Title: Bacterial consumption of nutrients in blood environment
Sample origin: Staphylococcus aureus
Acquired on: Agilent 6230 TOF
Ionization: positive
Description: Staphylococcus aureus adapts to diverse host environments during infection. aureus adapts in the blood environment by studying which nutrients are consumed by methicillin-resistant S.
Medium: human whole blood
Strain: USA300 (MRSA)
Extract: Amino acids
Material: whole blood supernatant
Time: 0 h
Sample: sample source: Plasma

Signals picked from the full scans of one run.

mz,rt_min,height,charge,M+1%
272.102,19.68,9.4e3,-,-
216.090,19.68,9.2e3,-,-
307.126,19.70,1.2e4,-,-
280.155,19.70,1.1e4,-,-
178.117,19.70,9.4e3,-,-
112.552,19.72,1.5e4,-,-
144.119,19.73,1.7e4,-,-
319.139,19.73,8.0e3,-,-
127.044,19.75,4.1e4,-,-
285.113,19.75,1.5e4,-,-
142.070,19.77,1.1e4,-,-
192.078,19.78,1.2e4,-,-
276.091,19.78,9.8e3,-,-
273.083,19.78,9.6e3,-,-
313.160,19.78,9.6e3,-,-
297.154,19.80,1.2e4,-,-
314.000,19.80,1.1e4,-,-
315.031,19.80,9.5e3,-,-
329.159,19.80,7.9e3,-,-
248.087,19.82,1.4e4,-,-
281.134,19.82,1.2e4,-,-
236.106,19.82,1.0e4,-,-
273.079,19.83,9.3e3,-,-
254.115,19.85,9.6e3,-,-
209.183,19.85,8.1e3,-,-
232.107,19.87,1.5e4,-,-
287.092,19.88,1.4e4,-,-
315.025,19.88,9.7e3,-,-
115.552,19.88,9.6e3,-,-
224.107,19.88,7.7e3,-,-
159.004,19.90,1.6e4,-,-
280.160,19.90,9.4e3,-,-
205.060,19.92,1.6e4,-,-
277.110,19.92,1.1e4,-,-
189.062,19.92,7.9e3,-,-
327.143,19.95,1.1e4,-,-
112.552,19.97,1.5e4,-,-
254.110,19.97,9.0e3,-,-
192.080,19.98,1.1e4,-,-
199.086,19.98,1.1e4,-,-
